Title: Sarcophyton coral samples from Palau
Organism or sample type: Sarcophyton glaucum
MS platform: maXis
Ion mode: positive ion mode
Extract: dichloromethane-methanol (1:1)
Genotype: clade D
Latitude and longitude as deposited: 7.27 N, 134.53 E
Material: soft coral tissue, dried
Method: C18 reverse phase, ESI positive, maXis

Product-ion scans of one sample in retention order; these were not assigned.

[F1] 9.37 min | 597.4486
597.448; 100
341.199; 22
595.432; 10
342.202; 5
339.183; 4
343.214; 2
257.137; 2
283.179; 1
84.995; 1
594.423; 1
381.233; 1
107.056; 1
495.340; 1
509.352; 1

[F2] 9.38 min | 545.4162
545.415; 100
543.400; 16
373.227; 6
483.340; 5
387.245; 4
269.213; 4
433.323; 3
270.217; 3
123.090; 2
199.127; 2
374.231; 2
147.092; 2
329.201; 2
107.055; 2

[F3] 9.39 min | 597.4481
597.448; 100
341.199; 18
595.434; 14
339.182; 5
342.201; 4
495.342; 3
84.994; 2
343.213; 2
594.422; 2
283.177; 2
340.191; 1
308.200; 1
107.055; 1
496.344; 1

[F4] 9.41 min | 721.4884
721.489; 100
469.273; 18
184.052; 17
493.275; 6
470.276; 5
719.495; 4
718.493; 3
285.230; 3
494.275; 3
718.552; 3
185.054; 2
719.570; 2
186.057; 2
211.187; 1

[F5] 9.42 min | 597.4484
597.448; 100
595.432; 59
341.200; 17
339.183; 14
481.324; 7
343.216; 5
342.203; 4
340.187; 4
594.418; 4
283.177; 3
343.179; 3
84.995; 3
308.199; 2
482.332; 2

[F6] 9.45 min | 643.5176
518.491; 100
500.479; 97
262.239; 57
339.183; 49
501.482; 40
323.188; 39
519.494; 37
341.199; 30
641.444; 29
280.250; 20
263.242; 15
357.195; 13
520.502; 12
340.187; 12

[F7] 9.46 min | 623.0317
623.033; 100
540.004; 79
477.986; 33
558.014; 27
393.964; 19
475.990; 16
415.964; 12
341.199; 12
455.987; 11
331.944; 10
621.445; 10
351.952; 8
413.969; 7
541.006; 7

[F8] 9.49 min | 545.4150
545.415; 100
543.401; 61
269.211; 7
483.342; 4
201.069; 4
135.090; 3
147.093; 3
133.074; 3
161.110; 3
173.110; 2
199.129; 2
149.107; 2
107.054; 2
485.357; 2

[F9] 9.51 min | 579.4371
579.437; 100
577.422; 42
293.195; 29
323.186; 5
294.200; 4
159.094; 4
133.074; 4
325.203; 4
147.091; 3
313.260; 3
121.073; 3
576.445; 3
105.039; 3
161.108; 3

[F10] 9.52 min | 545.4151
545.416; 100
543.400; 54
483.341; 15
359.212; 6
484.344; 6
201.068; 5
203.087; 4
455.347; 3
159.092; 3
147.092; 3
107.055; 3
133.075; 3
525.393; 3
229.138; 3

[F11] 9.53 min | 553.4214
325.203; 100
553.421; 61
550.628; 32
326.205; 23
107.055; 19
551.630; 19
159.093; 10
133.075; 9
147.092; 7
119.056; 6
211.128; 5
145.076; 5
135.090; 5
173.109; 5

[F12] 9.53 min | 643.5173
518.490; 100
500.480; 98
641.455; 74
262.238; 66
501.484; 41
519.495; 34
355.214; 28
280.249; 22
520.503; 17
640.449; 16
341.200; 15
263.242; 15
502.494; 13
339.183; 12

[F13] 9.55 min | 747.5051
747.504; 100
184.052; 44
497.306; 15
491.259; 7
498.308; 5
185.056; 3
744.592; 3
313.262; 2
492.262; 2
745.590; 2

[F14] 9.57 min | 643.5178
500.480; 100
518.489; 91
262.238; 67
641.441; 61
640.449; 41
502.495; 39
501.484; 37
355.179; 36
519.492; 36
520.504; 33
280.250; 32
339.185; 28
356.187; 20
264.255; 20

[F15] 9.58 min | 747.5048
747.504; 100
184.052; 34
497.306; 20
491.258; 8
498.309; 5
492.263; 3
744.591; 2
185.055; 2
313.263; 2
745.589; 2
499.312; 1
239.222; 1
428.369; 1

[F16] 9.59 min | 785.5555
313.263; 100
307.216; 28
184.052; 24
314.266; 23
233.173; 14
215.161; 10
149.108; 7
545.457; 7
308.219; 7
359.249; 5
135.090; 4
239.219; 4
783.554; 4
546.457; 3

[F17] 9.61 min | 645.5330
520.506; 100
502.495; 99
264.254; 89
643.437; 76
518.491; 75
500.479; 73
262.238; 57
280.250; 44
339.184; 41
503.499; 35
501.483; 32
521.508; 32
519.493; 29
265.257; 18

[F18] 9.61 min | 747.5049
184.052; 100
747.504; 36
744.590; 8
185.055; 7
745.589; 5
497.307; 4

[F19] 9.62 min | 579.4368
325.203; 100
579.435; 93
577.427; 29
326.206; 22
107.056; 18
267.196; 11
293.195; 10
173.110; 8
133.075; 8
147.094; 8
121.073; 8
576.450; 7
145.076; 7
159.094; 6

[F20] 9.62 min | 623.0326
623.032; 100
540.005; 80
477.985; 31
558.015; 25
475.989; 19
393.963; 16
455.982; 14
413.971; 11
541.008; 9
621.447; 8
415.966; 7
331.943; 7
341.199; 6
84.995; 5

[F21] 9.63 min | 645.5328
643.435; 100
520.506; 86
502.495; 78
264.254; 69
500.479; 34
518.491; 32
280.251; 32
503.499; 32
521.510; 31
262.238; 22
265.258; 14
519.495; 11
501.482; 11
642.470; 7

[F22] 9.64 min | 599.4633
599.464; 100
597.447; 28
596.436; 8
341.198; 7
343.214; 3
581.454; 2
342.201; 2
145.076; 1
344.219; 1
121.073; 1
147.093; 1
267.194; 1

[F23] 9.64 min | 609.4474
609.448; 100
297.194; 28
84.994; 23
607.431; 17
355.179; 13
353.162; 7
177.140; 7
195.154; 6
310.216; 6
339.181; 5
325.203; 5
353.197; 5
298.197; 5
269.159; 4

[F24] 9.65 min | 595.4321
593.418; 100
595.433; 81
339.183; 18
341.199; 15
337.168; 13
340.187; 6
343.214; 6
338.171; 4
342.204; 4
592.448; 4
121.073; 3
355.178; 3

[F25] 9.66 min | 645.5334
520.506; 100
502.495; 94
264.254; 82
503.499; 39
521.510; 38
280.250; 35
518.490; 24
500.479; 23
262.239; 17
643.439; 17
265.258; 15
356.187; 12
642.465; 8
522.513; 7

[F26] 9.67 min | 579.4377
579.436; 100
325.203; 76
577.421; 33
326.208; 19
107.055; 10
133.075; 6
293.195; 6
576.428; 6
159.094; 6
173.109; 5
145.075; 5
267.199; 5
161.110; 5
147.091; 5

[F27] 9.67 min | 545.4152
545.414; 100
457.325; 60
543.400; 53
458.327; 15
483.344; 10
527.406; 7
203.084; 7
429.327; 4
485.356; 4
288.253; 4
159.090; 3
484.350; 3
525.391; 3
217.102; 3

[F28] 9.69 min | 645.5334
502.495; 100
520.506; 98
264.254; 85
356.187; 46
503.499; 37
521.509; 37
280.250; 33
265.257; 18
500.478; 17
518.490; 16
262.238; 11
643.437; 11
357.191; 10
193.100; 9

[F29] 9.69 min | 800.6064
800.607; 100
184.052; 75
104.076; 17
185.056; 9
132.074; 7
797.627; 6
798.636; 3

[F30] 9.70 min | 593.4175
593.417; 100
337.167; 21
339.183; 6
338.171; 6
341.200; 5
591.412; 3
590.453; 2
133.075; 2
81.036; 1
161.109; 1
314.266; 1
157.076; 1
325.204; 1
171.095; 1

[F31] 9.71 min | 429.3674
165.068; 100
191.086; 17
429.367; 15
177.069; 15
163.089; 13
205.103; 13
166.072; 12
149.072; 12
219.119; 9
137.070; 5
201.106; 5
139.049; 4
135.053; 4
427.298; 3

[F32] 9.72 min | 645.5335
520.506; 100
502.495; 98
264.255; 86
356.187; 47
521.509; 39
280.250; 35
503.499; 35
265.258; 17
518.491; 14
500.479; 12
357.191; 11
262.239; 10
643.442; 8
522.512; 8

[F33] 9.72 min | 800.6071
800.607; 100
184.052; 67
104.076; 18
185.055; 8
132.075; 8
797.627; 5
178.087; 2
798.628; 2

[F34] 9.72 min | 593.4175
593.418; 100
337.167; 83
339.182; 18
338.173; 15
341.199; 13
591.456; 8
325.203; 7
590.436; 6
157.077; 4
340.186; 4
95.053; 4
161.109; 3
107.055; 3
147.093; 3

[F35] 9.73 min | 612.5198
612.520; 100
609.419; 25
84.995; 20
297.195; 19
610.424; 13
355.179; 12
610.499; 7
195.155; 6
357.196; 6
609.495; 5
177.143; 5
353.164; 4
595.431; 4
188.023; 4

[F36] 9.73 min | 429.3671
165.068; 100
177.066; 17
163.088; 15
191.085; 14
205.108; 13
167.049; 10
427.297; 10
149.070; 9
429.364; 9
219.120; 8
427.229; 8
166.071; 7
175.087; 6
159.096; 6

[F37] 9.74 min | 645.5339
502.495; 100
520.506; 98
264.254; 84
503.499; 40
521.510; 38
280.251; 36
265.258; 19
518.490; 12
500.480; 11
643.449; 9
643.487; 9
262.239; 8
522.512; 8
504.503; 7

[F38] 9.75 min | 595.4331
595.433; 100
593.417; 7
339.183; 6
341.198; 3
337.167; 3
551.405; 2
340.188; 1
579.437; 1
552.410; 1
343.215; 1
338.170; 1
159.094; 1
323.189; 1
145.076; 1

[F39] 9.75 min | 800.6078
800.607; 100
184.052; 61
104.076; 17
132.074; 8
185.056; 7
797.627; 5
798.631; 3

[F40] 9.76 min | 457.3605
457.360; 100
455.335; 14
119.057; 8
212.143; 7
121.073; 6
131.058; 6
113.029; 6
83.052; 6
197.060; 5
107.058; 5
237.092; 5
135.090; 5
181.060; 5
455.224; 5

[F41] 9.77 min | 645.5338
520.506; 100
502.495; 91
264.254; 81
503.499; 39
521.508; 36
280.250; 33
265.257; 17
643.483; 10
500.479; 10
518.490; 9
642.478; 7
504.503; 7
522.515; 6
262.239; 6

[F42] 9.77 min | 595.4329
595.433; 100
339.183; 23
593.417; 23
337.167; 9
341.198; 7
340.188; 6
579.437; 3
343.214; 3
551.440; 3
551.404; 2
325.202; 2
565.420; 1
338.172; 1
499.371; 1

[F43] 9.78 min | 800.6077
800.607; 100
184.052; 65
104.076; 17
185.056; 9
132.074; 7
797.626; 4
798.638; 3
178.086; 3
186.054; 2
105.079; 2

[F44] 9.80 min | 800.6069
800.607; 100
184.052; 57
104.076; 13
185.055; 7
132.075; 6
797.625; 4
798.629; 3
797.566; 2

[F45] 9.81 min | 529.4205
529.420; 100
527.404; 17
447.340; 3
513.388; 3
159.094; 2
526.390; 2
145.075; 2
267.196; 1
445.357; 1
95.054; 1
429.331; 1
131.058; 1
147.091; 1
161.108; 1

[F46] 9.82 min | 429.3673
165.068; 100
191.086; 21
163.089; 19
177.069; 17
205.103; 14
429.367; 13
166.071; 12
149.071; 12
219.120; 9
175.089; 7
137.070; 4
187.090; 3
151.051; 3
233.138; 3

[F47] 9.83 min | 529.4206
529.420; 100
527.404; 18
513.385; 4
447.341; 3
171.096; 2
227.160; 2
526.394; 2
159.093; 2
145.074; 2
119.056; 2
157.078; 2
107.055; 2
270.211; 2
247.080; 2

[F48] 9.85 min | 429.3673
165.068; 100
191.086; 16
163.088; 16
177.069; 16
205.103; 15
149.071; 12
429.366; 12
166.072; 11
219.120; 8
175.089; 6
137.070; 5
135.054; 4
233.137; 4
201.108; 4

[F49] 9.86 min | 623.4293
623.428; 100
540.004; 30
477.985; 10
558.018; 9
84.994; 7
475.989; 6
393.965; 5
621.457; 5
367.180; 5
339.181; 5
455.982; 4
415.966; 4
541.008; 4
331.945; 4

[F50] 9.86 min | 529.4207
529.420; 100
527.404; 37
513.386; 4
526.388; 4
270.206; 3
447.342; 3
527.291; 3
247.076; 2
181.061; 2
443.344; 2
137.031; 1
275.149; 1
145.076; 1
233.177; 1

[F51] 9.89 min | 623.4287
540.005; 100
623.430; 98
477.986; 39
558.016; 37
84.994; 29
393.965; 23
621.450; 22
475.987; 20
455.984; 19
341.199; 15
331.944; 15
413.971; 14
541.007; 13
339.182; 12

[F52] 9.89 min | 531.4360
529.420; 100
531.435; 88
528.406; 6
443.344; 5

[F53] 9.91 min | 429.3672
165.068; 100
163.088; 18
177.069; 17
205.103; 17
429.369; 15
191.086; 15
166.071; 11
149.071; 11
219.121; 7
137.069; 6
233.137; 5
201.108; 4
173.111; 4
189.106; 4

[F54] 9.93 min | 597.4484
597.448; 100
595.432; 89
341.199; 17
339.183; 14
343.214; 9
326.205; 5
594.454; 5
340.187; 4
553.458; 4
342.204; 4
594.542; 4
325.205; 4
344.218; 3

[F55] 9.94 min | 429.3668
165.068; 100
163.089; 20
177.069; 16
191.086; 15
429.367; 15
205.102; 14
166.070; 11
149.071; 10
219.120; 10
175.089; 7
137.069; 5
247.152; 5
233.138; 4
173.073; 4

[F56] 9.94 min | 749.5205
749.520; 100
497.305; 14
493.273; 6
498.308; 5
184.052; 3
313.263; 2
494.276; 2
747.525; 1
239.221; 1
314.267; 1
746.585; 1
499.307; 1
475.321; 1
185.056; 1

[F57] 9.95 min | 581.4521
581.452; 100
579.438; 70
325.203; 55
323.187; 21
267.197; 15
326.207; 13
145.075; 10
133.074; 10
173.109; 9
211.130; 9
578.426; 9
147.092; 9
225.145; 8
578.584; 8

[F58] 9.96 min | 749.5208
749.520; 100
497.305; 16
493.275; 7
498.311; 4
494.278; 2
313.263; 2
184.052; 1
239.221; 1
475.324; 1
499.317; 1
314.267; 1

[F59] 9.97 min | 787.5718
313.263; 100
309.231; 25
314.266; 21
547.469; 16
548.472; 7
310.233; 5
217.177; 4
184.051; 4
235.190; 3
315.269; 3

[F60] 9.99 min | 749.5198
749.520; 100
497.305; 17
493.274; 8
184.052; 6
498.308; 5
494.278; 3
747.537; 3
746.585; 2
313.264; 2
428.370; 2
499.314; 1
429.368; 1
109.072; 1
475.326; 1

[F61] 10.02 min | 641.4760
641.475; 100
502.494; 22
520.505; 21
639.458; 20
264.253; 17
581.452; 15
280.249; 7
383.211; 6
385.226; 6
638.537; 5
582.457; 5
518.488; 4
325.202; 3
639.537; 3

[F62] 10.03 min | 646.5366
502.496; 100
520.506; 97
264.254; 77
503.500; 38
521.510; 38
643.488; 36
280.250; 30
644.489; 21
265.257; 13
504.501; 10
281.253; 7
522.515; 6
583.466; 6
121.072; 5

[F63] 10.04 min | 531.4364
531.435; 100
529.418; 12
407.304; 4
528.406; 2
408.305; 1
447.338; 1
485.394; 1
121.073; 1
405.323; 1
119.058; 1
275.189; 1

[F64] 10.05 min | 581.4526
581.453; 100
325.203; 30
579.435; 25
267.196; 12
323.187; 11
326.208; 8
107.055; 6
211.130; 5
145.076; 5
147.093; 5
327.218; 4
285.207; 4
173.111; 4
171.094; 4

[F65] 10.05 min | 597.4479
595.433; 100
597.444; 16
341.198; 4

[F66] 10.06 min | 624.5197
622.029; 100
624.520; 22
540.005; 13
558.017; 4
477.986; 4
84.994; 4

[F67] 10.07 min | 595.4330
595.432; 100
341.198; 2
339.183; 1
592.407; 1
593.419; 1

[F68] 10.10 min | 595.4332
595.433; 100
339.182; 2
593.420; 1
341.199; 1

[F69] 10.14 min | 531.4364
531.436; 100
529.420; 43
389.295; 3
528.409; 1

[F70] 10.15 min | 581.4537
325.203; 100
581.453; 59
579.438; 24
326.207; 20
107.055; 16
267.197; 7
159.093; 6
133.075; 6
147.092; 5
173.110; 5
145.076; 5
121.072; 3
211.129; 3
79.019; 3

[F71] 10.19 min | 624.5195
622.029; 100
624.520; 39
540.003; 11
84.994; 8
621.451; 5
622.457; 4
369.197; 4
558.015; 4
477.986; 4
622.496; 4

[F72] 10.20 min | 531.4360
531.436; 100
529.421; 27
262.238; 3
528.407; 2
377.293; 1

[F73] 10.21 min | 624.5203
622.029; 100
624.519; 42
540.005; 12
621.451; 9
84.994; 8
622.453; 6
622.497; 5
477.987; 5
558.015; 4
393.965; 3
189.144; 3
311.209; 3

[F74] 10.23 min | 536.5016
262.239; 100
263.242; 20
280.250; 18
250.238; 8
281.253; 4
533.449; 4
256.249; 4
518.492; 3
94.033; 3

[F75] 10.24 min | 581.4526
581.453; 100
579.436; 41
325.203; 22
327.218; 13
323.186; 8
326.207; 5
578.425; 5
262.238; 4
107.056; 3
159.094; 2
328.224; 2
147.092; 2
119.058; 1

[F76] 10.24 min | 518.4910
262.238; 100
263.241; 23
280.251; 20
250.237; 9
94.033; 5
256.248; 4
281.254; 4

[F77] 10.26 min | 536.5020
262.239; 100
263.242; 20
280.251; 17
250.238; 7
533.451; 6
281.256; 4
94.033; 3
256.250; 3
518.489; 3

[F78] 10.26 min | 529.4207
529.420; 100
527.405; 9
485.388; 2
377.290; 2
469.362; 1
81.034; 1
417.327; 1
117.041; 1
527.313; 1
273.166; 1
95.053; 1
274.244; 1
177.069; 1
378.307; 1

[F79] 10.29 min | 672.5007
672.500; 100
416.253; 74
352.253; 45
608.502; 25
417.257; 21
609.506; 11
353.255; 11
418.257; 5
669.515; 4
218.134; 4
150.065; 3
354.263; 3
670.545; 3
284.188; 3

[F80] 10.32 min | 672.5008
672.501; 100
416.253; 83
352.251; 49
608.499; 26
417.255; 23
353.255; 14
609.503; 12
418.252; 9
670.549; 7
669.537; 7
669.509; 6
670.505; 6
218.135; 4
354.260; 3

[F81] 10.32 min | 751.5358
751.536; 100
361.266; 35
497.307; 15
392.286; 10
362.268; 9
495.292; 6
307.288; 5
498.306; 5
203.160; 5
294.304; 3
611.537; 3
749.528; 3
269.213; 3
748.564; 2

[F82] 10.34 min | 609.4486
609.448; 100
353.200; 19
354.202; 4
351.183; 4
607.436; 2
355.213; 1
341.199; 1
352.185; 1
607.527; 1
549.425; 1
133.074; 1

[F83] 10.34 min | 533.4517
533.451; 100
531.435; 55
530.423; 23
531.384; 8
262.238; 5
282.269; 3
449.356; 2

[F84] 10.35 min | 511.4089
511.408; 100
256.249; 7
509.395; 7
254.233; 5
283.252; 5
282.266; 3
508.584; 3
509.270; 2
299.295; 2
209.057; 2
284.256; 1
509.575; 1
295.141; 1
293.164; 1

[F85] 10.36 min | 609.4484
609.448; 100
353.200; 21
354.203; 5
607.437; 2
355.211; 1

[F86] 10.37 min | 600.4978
267.196; 100
597.449; 46
600.496; 35
598.455; 28
211.129; 23
225.146; 22
159.093; 21
197.112; 20
227.163; 20
268.200; 20
285.207; 18
185.111; 17
171.095; 17
145.076; 16

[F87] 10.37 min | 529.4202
529.420; 100
417.328; 1
527.403; 1
416.316; 1
275.181; 1
501.422; 1
527.296; 1
121.072; 1
149.110; 1
302.230; 1
270.210; 1
212.144; 1
123.014; 1
193.065; 1

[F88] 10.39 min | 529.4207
529.421; 100
527.408; 4
276.258; 1
212.144; 1
273.171; 1
416.318; 1
501.430; 1
237.091; 1
527.291; 1
121.073; 1
177.065; 1
402.303; 1
275.191; 1
403.305; 1

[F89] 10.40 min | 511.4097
511.409; 100
256.249; 19
508.581; 8
283.251; 8
509.256; 8
95.053; 6
509.387; 5
509.579; 4
223.075; 3
128.078; 3
123.012; 3
84.994; 3
145.077; 3
165.028; 3

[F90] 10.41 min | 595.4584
339.184; 100
593.423; 32
341.197; 27
340.188; 25
325.202; 24
337.166; 15
310.214; 14
529.419; 13
592.516; 13
267.198; 9
593.561; 9
121.072; 8
93.037; 8
283.156; 8

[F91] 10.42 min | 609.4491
609.448; 100
353.200; 33
354.203; 8
607.432; 8
225.146; 4
133.074; 3
159.093; 3
253.179; 3
145.076; 2
341.199; 2
351.184; 2
197.113; 2
157.077; 2
119.057; 2
